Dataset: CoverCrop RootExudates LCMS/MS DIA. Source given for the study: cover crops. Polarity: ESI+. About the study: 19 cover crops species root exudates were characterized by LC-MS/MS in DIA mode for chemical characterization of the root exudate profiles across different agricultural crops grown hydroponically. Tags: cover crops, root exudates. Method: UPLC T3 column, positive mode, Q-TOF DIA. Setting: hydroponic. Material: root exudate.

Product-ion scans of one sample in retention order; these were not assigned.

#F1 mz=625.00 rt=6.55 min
         m/z    rel. int.
     565.356            5
     511.266            4
     462.146           23
     461.142          100
     453.116            8
     421.152            5
     280.206           13
     277.071            5
     270.221            6
     266.111            9
     265.107           56
     258.222            4
     229.048            8
     208.069            4
     207.066           35
     189.055            7
     149.024           26
     114.092            5

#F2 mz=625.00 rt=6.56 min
         m/z    rel. int.
     565.356            5
     511.266            5
     462.146           24
     461.359            4
     461.142          100
     453.116            6
     421.151            6
     380.258            5
     280.206            7
     277.071            5
     270.222            5
     266.111            8
     265.107           55
     229.048            6
     207.066           31
     189.055            7
     149.023           23
     114.092            4

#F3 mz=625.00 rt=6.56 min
         m/z    rel. int.
     569.127            5
     565.356            6
     511.266            5
     462.145           23
     461.142          100
     421.151            6
     381.262            5
     380.258           18
     280.206            5
     277.071            5
     270.222            5
     266.111            8
     265.108           56
     229.048            6
     207.066           32
     189.055            8
     149.024           23
     114.092            4

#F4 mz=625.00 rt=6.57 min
         m/z    rel. int.
     569.127           12
     565.356            7
     462.146           22
     461.142          100
     421.151            6
     381.262           11
     380.259           44
     280.206            6
     277.071            5
     270.222            5
     266.193            4
     266.111            8
     265.108           53
     229.048            6
     207.066           32
     189.055            7
     149.024           24
     114.092            5

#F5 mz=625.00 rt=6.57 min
         m/z    rel. int.
     570.130            5
     569.127           21
     565.356            7
     462.146           22
     461.142          100
     453.116            5
     421.151            6
     381.262           17
     380.259           64
     280.206            7
     270.222            6
     266.111            8
     265.108           53
     229.048            8
     207.066           37
     189.055            8
     149.024           27
     114.092            6

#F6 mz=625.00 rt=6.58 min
         m/z    rel. int.
     569.127           17
     462.146           22
     461.142          100
     453.116            9
     421.151            6
     416.317           13
     381.262            9
     380.259           37
     369.167            6
     282.222            9
     277.071            6
     266.111            8
     265.108           57
     229.048            7
     207.066           39
     189.055            9
     149.024           29
     114.092            6

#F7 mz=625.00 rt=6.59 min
         m/z    rel. int.
     620.423            6
     569.128            9
     462.146           23
     461.142          100
     453.116           10
     421.152            7
     416.316           16
     380.259           15
     282.222           15
     277.071            6
     266.111            9
     265.108           60
     247.097            5
     229.048            6
     207.066           39
     189.055            9
     149.024           30
     114.092            5

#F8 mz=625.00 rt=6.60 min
         m/z    rel. int.
     620.425            6
     462.146           23
     461.142          100
     453.116           11
     421.150            7
     416.316           12
     380.259            5
     305.100            5
     282.222           17
     277.071            7
     266.111            9
     265.108           62
     247.097            5
     208.069            5
     207.066           38
     189.055           10
     149.024           30
     114.092            5

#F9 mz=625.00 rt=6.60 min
         m/z    rel. int.
     620.425            5
     462.146           24
     461.142          100
     453.116           13
     421.151            8
     416.316            7
     373.220            5
     305.100            6
     282.222           15
     277.071            6
     266.111           10
     265.107           66
     247.097            5
     208.069            5
     207.066           40
     189.055           10
     149.024           32
     114.092            5

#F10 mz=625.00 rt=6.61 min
         m/z    rel. int.
     462.145           22
     461.142          100
     453.116           15
     425.157            5
     421.150            7
     373.219            5
     305.100            7
     282.222           11
     277.071            6
     272.237            5
     266.111           10
     265.108           67
     252.175            5
     208.069            5
     207.066           41
     189.055           10
     149.024           35
     114.092            5

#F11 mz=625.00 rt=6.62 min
         m/z    rel. int.
     462.145           22
     461.142          100
     453.116           15
     425.157            7
     421.151            6
     403.100            5
     305.100            7
     282.222            7
     277.071            6
     272.237            6
     266.111            9
     265.107           64
     252.175            7
     236.144            6
     207.065           39
     189.055            9
     149.023           34
     114.092            6

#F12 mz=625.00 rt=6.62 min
         m/z    rel. int.
     462.145           21
     461.142          100
     453.115           13
     425.158           10
     421.151            6
     403.100            7
     373.220            7
     272.237            9
     270.222            7
     266.192            7
     266.111            9
     265.107           59
     236.143            7
     229.048            7
     207.066           40
     189.055            8
     149.024           33
     114.092            7

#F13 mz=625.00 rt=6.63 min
         m/z    rel. int.
     620.424           10
     462.146           21
     461.142          100
     453.116           11
     447.293            8
     425.157           14
     403.100            8
     373.221            7
     272.237           11
     270.222            8
     266.192           10
     266.111            9
     265.108           56
     229.048            9
     207.066           39
     189.056            8
     149.024           33
     114.092            9

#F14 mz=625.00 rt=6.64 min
         m/z    rel. int.
     620.425           16
     462.146           21
     461.142          100
     453.116            9
     447.293           13
     425.159           14
     403.100            9
     280.207           16
     272.238           11
     270.222            8
     266.193           14
     266.111            8
     265.108           56
     229.048            8
     207.066           39
     189.055            8
     149.024           32
     114.092           10

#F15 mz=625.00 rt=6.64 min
         m/z    rel. int.
     620.424           13
     609.382            7
     462.146           21
     461.142          100
     453.115           10
     447.294           17
     425.157           10
     403.101            9
     280.206           30
     272.237            8
     266.192           12
     266.111            8
     265.108           56
     229.048            8
     207.066           37
     189.056            9
     149.024           33
     114.092            9

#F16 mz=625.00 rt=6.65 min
         m/z    rel. int.
     620.424            7
     609.382            8
     462.146           21
     461.142          100
     453.116           12
     447.293           20
     403.100            9
     312.197            8
     280.206           35
     272.238            8
     268.206            8
     266.195           11
     266.111            9
     265.108           58
     207.066           40
     189.055            9
     149.024           36
     114.092            8

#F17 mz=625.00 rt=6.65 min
         m/z    rel. int.
     609.382           10
     462.146           21
     461.142          100
     453.116           15
     447.293           23
     403.100            9
     312.197           10
     305.101            9
     280.206           29
     272.237            8
     268.207            8
     266.195            9
     266.111            9
     265.108           63
     207.066           44
     189.055           10
     149.024           40
     114.092            8

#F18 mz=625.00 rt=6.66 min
         m/z    rel. int.
     609.382           11
     462.145           21
     461.142          100
     453.116           18
     447.293           30
     403.100            9
     312.197            9
     305.100           10
     280.206           19
     272.237           10
     268.207           10
     266.195            9
     266.111            9
     265.108           65
     207.066           45
     189.055           10
     149.024           43
     114.092            9

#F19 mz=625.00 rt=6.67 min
         m/z    rel. int.
     609.381           14
     462.146           21
     461.142          100
     453.116           20
     448.296           13
     447.293           54
     305.100           10
     303.168           15
     284.236            9
     280.206           13
     272.238           15
     270.223           10
     268.206           11
     266.194           10
     265.108           66
     207.066           48
     149.024           44
     114.092           10

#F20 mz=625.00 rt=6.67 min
         m/z    rel. int.
     609.382           18
     557.221           17
     462.145           16
     461.142           84
     453.116           15
     448.296           21
     447.293          100
     336.158           11
     303.168           24
     284.237           12
     272.237           24
     270.222           13
     268.206           14
     266.192           10
     265.108           57
     207.066           45
     149.024           38
     114.092           15

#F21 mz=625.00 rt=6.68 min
         m/z    rel. int.
     609.381           12
     557.220           25
     461.142           34
     448.296           23
     447.293          100
     336.157           14
     303.168           16
     284.236            8
     282.222            7
     272.237           19
     270.222            9
     268.207            9
     266.191            7
     265.107           25
     254.192            8
     207.066           23
     149.024           18
     114.092           10

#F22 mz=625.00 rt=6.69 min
         m/z    rel. int.
     609.381            9
     558.225            6
     557.220           26
     461.142           12
     448.297           22
     447.293          100
     337.152            7
     336.158           15
     303.167            8
     284.237            7
     282.222           11
     272.237           16
     270.222            7
     268.207            7
     265.108           12
     207.066           13
     149.024            9
     114.092            8

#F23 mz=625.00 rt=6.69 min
         m/z    rel. int.
     609.382            6
     558.224            5
     557.221           19
     461.143            5
     448.297           21
     447.293          100
     336.157           10
     284.236            6
     282.222           14
     272.238           11
     270.222            5
     268.207            5
     266.192            4
     265.108            6
     207.066           10
     201.047            4
     149.024            6
     114.092            6

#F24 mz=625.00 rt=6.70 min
         m/z    rel. int.
     609.382            3
     557.221           10
     449.299            3
     448.297           21
     447.293          100
     353.173            4
     336.157            5
     284.236            5
     282.222           11
     279.094            4
     272.237            9
     270.222            4
     265.108            4
     207.066            7
     201.047            3
     149.024            5
     114.092            6
      84.960            3

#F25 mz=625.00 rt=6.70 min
         m/z    rel. int.
     557.220            4
     449.298            3
     448.297           21
     447.507            3
     447.293          100
     353.172           13
     284.237            5
     282.222            7
     272.237            7
     270.221            3
     268.207            3
     265.108            4
     229.048            3
     207.066            7
     201.047            3
     149.024            4
     114.092            4
      84.960            3

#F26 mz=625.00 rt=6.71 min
         m/z    rel. int.
     502.205            4
     449.299            3
     448.296           22
     447.507            3
     447.293          100
     407.112           12
     354.176            5
     353.173           25
     284.237            4
     282.222            4
     279.094            3
     272.237            6
     266.191            3
     265.107            4
     229.047            4
     207.066            8
     149.023            5
     114.092            4

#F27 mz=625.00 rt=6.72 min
         m/z    rel. int.
     502.205            4
     448.296           21
     447.507            3
     447.293          100
     408.115            4
     407.111           22
     401.095            5
     354.176            6
     353.172           30
     325.033            4
     284.237            4
     272.238            5
     265.159            3
     265.107            5
     207.066            8
     189.090            4
     149.024            5
     114.092            4

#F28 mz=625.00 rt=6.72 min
         m/z    rel. int.
     449.299            4
     448.296           22
     447.293          100
     408.115            5
     407.111           26
     401.094            7
     354.176            6
     353.173           29
     325.033            5
     284.237            4
     272.237            5
     265.160            4
     265.107            5
     242.955            4
     207.066            8
     189.091            5
     149.024            5
     114.092            4

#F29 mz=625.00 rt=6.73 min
         m/z    rel. int.
     448.297           22
     447.507            4
     447.293          100
     408.115            4
     407.111           23
     401.094            6
     354.176            6
     353.173           26
     325.033            5
     284.236            4
     272.237            5
     265.159            4
     265.108            4
     220.973            3
     207.066            7
     189.091            5
     149.024            5
     114.092            3

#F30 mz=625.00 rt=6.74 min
         m/z    rel. int.
     449.298            3
     448.297           22
     447.507            4
     447.293          100
     408.114            3
     407.112           20
     401.095            5
     354.176            5
     353.173           22
     325.034            4
     284.237            4
     272.238            5
     268.207            3
     266.192            4
     265.108            4
     207.066            6
     149.024            4
     114.092            3

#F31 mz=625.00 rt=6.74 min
         m/z    rel. int.
     449.299            4
     448.296           22
     447.507            4
     447.293          100
     407.111           15
     401.094            3
     354.176            3
     353.172           14
     331.236            4
     287.173            5
     284.237            4
     272.238            5
     268.206            4
     266.192            3
     265.108            4
     210.149            3
     207.065            5
     149.024            4

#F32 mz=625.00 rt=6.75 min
         m/z    rel. int.
     449.298            3
     448.296           22
     447.507            4
     447.293          100
     407.111            9
     353.173            7
     331.236            6
     287.173           15
     284.237            5
     279.093            2
     272.238            5
     268.206            4
     266.191            3
     265.107            4
     210.149            4
     207.066            5
     149.023            3
     114.092            3

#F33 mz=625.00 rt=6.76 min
         m/z    rel. int.
     449.299            4
     448.296           21
     447.507            4
     447.293          100
     407.111            5
     353.172            3
     331.235            7
     288.177            5
     287.173           28
     284.237            4
     272.237            6
     268.207            4
     266.192            3
     265.108            3
     210.149            3
     207.065            5
     149.023            3
     114.092            3

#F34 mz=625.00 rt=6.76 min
         m/z    rel. int.
     579.371            3
     511.157            6
     449.298            3
     448.296           22
     447.507            4
     447.293          100
     339.156            3
     331.236            4
     288.177            6
     287.173           39
     284.237            5
     272.238            6
     268.206            3
     266.192            3
     265.107            6
     207.066            6
     149.024            4
     114.092            3

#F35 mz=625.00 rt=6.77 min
         m/z    rel. int.
     579.371            4
     512.161           10
     511.157           40
     449.299            4
     448.296           21
     447.507            3
     447.293          100
     339.157            4
     288.176            7
     287.173           43
     284.237            6
     272.238            7
     268.206            3
     266.192            4
     265.107           20
     207.066           11
     149.024           11
     114.092            3

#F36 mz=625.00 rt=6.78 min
         m/z    rel. int.
     579.371            3
     527.132            4
     513.164            5
     512.161           27
     511.386            4
     511.158          100
     448.296           13
     447.293           61
     288.177            3
     287.173           19
     287.090            3
     284.237            4
     272.238            6
     266.192            3
     266.111            6
     265.108           41
     207.066           18
     149.024           22

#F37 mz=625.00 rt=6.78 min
         m/z    rel. int.
     527.132            8
     513.167            3
     512.160           24
     511.158          100
     448.296            9
     447.293           41
     287.174            7
     287.089            6
     284.237            4
     272.237            5
     266.111           11
     265.107           72
     247.058            3
     208.069            3
     207.065           28
     189.055            3
     150.027            3
     149.023           38

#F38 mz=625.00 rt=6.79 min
         m/z    rel. int.
     527.132            6
     513.164            4
     512.162           24
     511.158          100
     448.297            3
     447.293           14
     287.089            4
     272.238            2
     266.111            8
     265.108           47
     247.058            2
     208.069            2
     207.066           20
     189.055            2
     150.027            2
     149.024           27

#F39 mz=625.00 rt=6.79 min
         m/z    rel. int.
     527.131            5
     513.163            4
     512.162           26
     511.157          100
     447.293            8
     287.089            4
     266.111            5
     265.108           39
     207.065           15
     149.024           21

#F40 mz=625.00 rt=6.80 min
         m/z    rel. int.
     527.131            4
     513.164            4
     512.162           26
     511.157          100
     447.293            5
     287.090            3
     266.112            6
     265.107           42
     207.066           14
     149.024           19

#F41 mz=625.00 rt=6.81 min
         m/z    rel. int.
     527.131            4
     513.166            4
     512.160           23
     511.158          100
     447.293            3
     287.089            3
     266.111            5
     265.108           29
     207.066           12
     149.024           16

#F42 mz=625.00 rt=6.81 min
         m/z    rel. int.
     527.131            3
     513.162            4
     512.161           23
     511.158          100
     491.319            2
     453.115            3
     447.293            2
     287.089            3
     266.111            4
     265.107           27
     207.065           14
     149.024           15

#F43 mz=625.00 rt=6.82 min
         m/z    rel. int.
     527.131            4
     513.161            3
     512.161           24
     511.158          100
     491.319            3
     453.115            5
     305.100            3
     287.089            3
     272.238            2
     266.111            5
     265.108           31
     247.058            2
     208.069            3
     207.066           21
     149.024           19

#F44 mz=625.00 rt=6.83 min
         m/z    rel. int.
     527.131            5
     513.161            4
     512.162           21
     511.157          100
     491.319            3
     453.115            6
     305.100            4
     287.089            4
     272.238            2
     266.111            5
     265.107           33
     247.058            3
     208.069            3
     207.066           25
     149.024           21

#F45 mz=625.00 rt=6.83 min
         m/z    rel. int.
     527.132            5
     513.163            4
     512.161           23
     511.158          100
     491.319            3
     453.116            6
     305.100            4
     287.089            4
     266.111            5
     265.107           32
     247.058            3
     208.069            3
     207.066           25
     149.024           21

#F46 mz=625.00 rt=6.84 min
         m/z    rel. int.
     527.131            4
     513.160            3
     512.161           24
     511.158          100
     491.319            3
     453.115            6
     305.100            4
     287.090            3
     266.111            4
     265.108           27
     247.058            3
     208.069            3
     207.066           21
     149.024           18

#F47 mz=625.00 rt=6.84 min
         m/z    rel. int.
     527.132            4
     513.163            4
     512.160           24
     511.157          100
     491.319            3
     453.116            5
     305.100            4
     287.089            3
     266.111            4
     265.108           24
     247.058            2
     208.069            2
     207.066           19
     149.024           16

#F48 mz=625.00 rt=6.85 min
         m/z    rel. int.
     527.131            4
     513.163            5
     512.161           25
     511.157          100
     491.319            3
     453.116            5
     305.100            4
     287.089            2
     266.111            3
     265.107           22
     247.059            2
     208.069            2
     207.065           20
     149.023           15

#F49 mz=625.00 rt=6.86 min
         m/z    rel. int.
     527.131            4
     513.165            4
     512.162           24
     511.157          100
     491.319            3
     453.116            7
     445.277            3
     305.100            4
     287.089            3
     284.238            3
     274.274            9
     272.238            3
     266.111            3
     265.108           23
     247.058            3
     208.069            3
     207.066           23
     149.024           17

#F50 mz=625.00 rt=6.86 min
         m/z    rel. int.
     527.132            5
     512.162           26
     511.158          100
     491.319            4
     454.119            4
     453.116           19
     445.277            4
     355.081            5
     305.100            5
     297.040            6
     275.278            4
     274.274           25
     266.111            4
     265.108           29
     208.069            4
     207.066           33
     189.055            5
     149.024           29

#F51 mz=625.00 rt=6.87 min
         m/z    rel. int.
     527.132            5
     513.162            5
     512.162           23
     511.158          100
     454.119           10
     453.116           45
     413.124           10
     355.082           15
     297.040           18
     275.278            6
     274.275           32
     266.111            5
     265.108           35
     208.069            5
     207.066           44
     189.055           11
     149.024           47
     121.029            5

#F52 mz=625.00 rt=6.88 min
         m/z    rel. int.
     512.163           27
     511.160          100
     454.121           19
     453.117           81
     413.125           21
     356.086            6
     355.083           31
     298.045            6
     297.041           36
     274.275           35
     266.112            7
     265.108           41
     208.070            7
     207.066           60
     189.055           23
     150.027            6
     149.024           75
     121.029           10

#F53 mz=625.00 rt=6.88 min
         m/z    rel. int.
     512.162           23
     511.158          100
     475.099            8
     454.118           17
     453.116           93
     413.124           24
     356.085            8
     355.082           38
     298.044            8
     297.040           46
     274.275           19
     265.108           36
     208.069            6
     207.066           58
     189.055           28
     150.027            6
     149.024           87
     121.029           12

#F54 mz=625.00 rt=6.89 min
         m/z    rel. int.
     512.161           11
     511.158           45
     475.097            8
     454.120           22
     453.116          100
     414.127            6
     413.123           24
     356.085            7
     355.082           37
     298.044            7
     297.040           44
     274.275            8
     265.108           24
     229.048            6
     207.066           47
     189.055           25
     149.023           78
     121.029           11

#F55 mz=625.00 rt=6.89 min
         m/z    rel. int.
     512.161            5
     511.158           21
     475.098            7
     454.120           22
     453.116          100
     414.127            4
     413.124           20
     356.085            6
     355.082           29
     298.044            6
     297.040           35
     265.108           15
     229.048            5
     207.066           35
     189.055           19
     150.026            5
     149.024           67
     121.029            9

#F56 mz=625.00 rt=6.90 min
         m/z    rel. int.
     512.161            4
     511.158           15
     475.098            6
     455.119            4
     454.118           21
     453.116          100
     413.123           16
     356.085            5
     355.081           24
     298.044            5
     297.040           28
     265.108           11
     229.048            4
     207.066           30
     189.055           15
     150.027            5
     149.024           59
     121.029            8

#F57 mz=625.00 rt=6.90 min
         m/z    rel. int.
     512.161           10
     511.158           39
     475.098           11
     469.082            6
     454.119           27
     453.117          100
     413.124           25
     356.085            7
     355.082           36
     298.044            7
     297.040           41
     265.108           21
     208.069            6
     207.066           52
     189.055           21
     150.027            7
     149.024           76
     121.029           11

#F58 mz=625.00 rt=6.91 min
         m/z    rel. int.
     512.162           19
     511.158           74
     475.098           11
     469.082            7
     454.119           24
     453.116          100
     413.123           21
     355.082           30
     327.142            6
     297.040           33
     265.108           28
     229.048            6
     208.069            7
     207.066           61
     189.055           18
     150.027            6
     149.024           77
     121.029           11

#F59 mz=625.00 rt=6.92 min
         m/z    rel. int.
     535.345            6
     512.162           24
     511.158           95
     475.098           12
     454.119           24
     453.116          100
     413.124           18
     355.082           27
     327.142           12
     305.100            6
     297.040           30
     265.108           33
     208.069            8
     207.066           67
     189.055           17
     150.027            6
     149.024           79
     121.029           11

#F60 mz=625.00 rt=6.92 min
         m/z    rel. int.
     535.345            6
     512.162           18
     511.158           68
     475.098           12
     454.120           25
     453.116          100
     413.124           18
     355.082           27
     327.142           18
     297.040           31
     265.108           27
     229.048            6
     208.069            7
     207.066           56
     189.055           17
     150.027            7
     149.024           78
     121.029           12

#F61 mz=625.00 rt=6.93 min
         m/z    rel. int.
     512.161            9
     511.158           37
     475.098           12
     454.119           27
     453.116          100
     413.124           19
     356.085            6
     355.082           28
     327.142           18
     297.040           33
     265.108           20
     229.048            6
     208.069            6
     207.066           47
     189.055           17
     150.027            7
     149.024           73
     121.029           12

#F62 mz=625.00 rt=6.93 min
         m/z    rel. int.
     511.157           15
     475.097           10
     454.119           22
     453.116          100
     413.123           16
     356.085            5
     355.081           24
     339.157            4
     327.142           13
     298.043            4
     297.040           27
     265.107           14
     229.047            5
     207.066           34
     189.055           14
     150.027            5
     149.024           58
     121.029           10

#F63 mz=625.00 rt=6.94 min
         m/z    rel. int.
     511.158            8
     475.098           13
     454.119           26
     453.116          100
     413.124           18
     396.290            7
     356.085            5
     355.082           27
     339.157            8
     327.142           13
     297.040           30
     265.108           14
     229.048            6
     207.066           38
     189.055           16
     150.027            6
     149.024           67
     121.029           12

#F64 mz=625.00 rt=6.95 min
         m/z    rel. int.
     535.345            6
     475.098           12
     472.247            6
     454.119           24
     453.116          100
     413.123           17
     396.290           13
     355.081           25
     339.157           10
     327.142            8
     297.040           28
     265.107           13
     229.047            6
     207.066           37
     189.055           14
     150.027            5
     149.024           62
     121.029           11

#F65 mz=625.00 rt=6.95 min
         m/z    rel. int.
     535.345            6
     475.097           12
     472.248           10
     454.119           24
     453.116          100
     413.124           17
     396.290           14
     355.081           24
     339.157            8
     297.040           27
     284.237            5
     265.108           13
     229.048            6
     207.066           37
     189.055           14
     150.027            5
     149.024           64
     121.029           11

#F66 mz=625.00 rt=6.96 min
         m/z    rel. int.
     475.098           12
     472.249            9
     469.082            5
     454.119           24
     453.116          100
     425.158            5
     413.124           17
     396.289           10
     355.081           24
     297.040           26
     284.238            5
     265.108           13
     229.047            6
     207.066           37
     189.055           14
     150.027            5
     149.024           65
     121.029           11

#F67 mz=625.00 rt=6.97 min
         m/z    rel. int.
     475.098           12
     472.248            7
     454.119           23
     453.116          100
     425.158           11
     413.123           17
     396.290            5
     355.082           25
     297.040           26
     284.237            6
     265.108           14
     229.048            7
     225.196            7
     207.066           38
     189.055           14
     150.027            5
     149.024           66
     121.029           11

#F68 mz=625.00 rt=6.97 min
         m/z    rel. int.
     475.097           12
     466.245           14
     454.119           23
     453.115          100
     425.157           21
     413.123           17
     355.081           24
     297.039           25
     284.237           10
     265.108           15
     225.196           25
     207.066           42
     189.055           14
     149.023           67
     143.118            9
     121.029           12
     100.112           13
      84.081           11

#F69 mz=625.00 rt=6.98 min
         m/z    rel. int.
     466.747           21
     466.246           49
     454.118           21
     453.115          100
     425.157           41
     413.123           21
     355.081           28
     339.157           22
     297.040           27
     284.237           21
     272.237           19
     265.107           24
     225.196           94
     207.066           57
     149.023           81
     143.118           32
     100.112           41
      84.081           35

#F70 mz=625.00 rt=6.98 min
         m/z    rel. int.
     579.371           19
     466.747           18
     466.246           42
     453.115           36
     438.226           16
     425.157           24
     339.157           30
     284.237           20
     272.237           16
     268.206           15
     265.108           17
     226.200           16
     225.197          100
     207.066           36
     149.024           41
     143.118           33
     100.112           44
      84.081           28

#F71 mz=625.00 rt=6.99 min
         m/z    rel. int.
     579.370           22
     466.245           32
     438.225           17
     425.157           15
     339.157           36
     299.173           18
     284.237           24
     272.237           19
     268.206           16
     265.108           19
     226.200           15
     225.196          100
     207.066           33
     149.023           32
     143.118           30
     100.112           44
      84.081           19
      83.086           15

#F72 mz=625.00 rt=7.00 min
         m/z    rel. int.
     579.372           38
     497.142           37
     466.246           24
     438.225           21
     339.157           38
     299.173           26
     286.253           20
     284.237           34
     279.094           19
     272.238           29
     268.206           20
     265.108           32
     225.196          100
     207.066           50
     172.076           20
     149.024           45
     143.118           32
     100.112           46

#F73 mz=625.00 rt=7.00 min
         m/z    rel. int.
     579.371           82
     497.143           94
     438.226           43
     413.124           46
     339.157           38
     286.253           45
     284.237           65
     279.094           38
     272.239           53
     268.207           38
     265.108           77
     225.197          100
     207.066           99
     201.047           38
     172.076           39
     149.024           89
     100.112           53
      84.960           35

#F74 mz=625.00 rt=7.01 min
         m/z    rel. int.
     579.371           88
     497.142           84
     438.225           36
     425.159           35
     413.124           59
     355.082           31
     286.253           44
     284.238           63
     279.094           34
     272.239           50
     268.207           31
     265.108           78
     229.048           30
     225.196           39
     207.066          100
     201.047           36
     149.024           83
      84.960           32
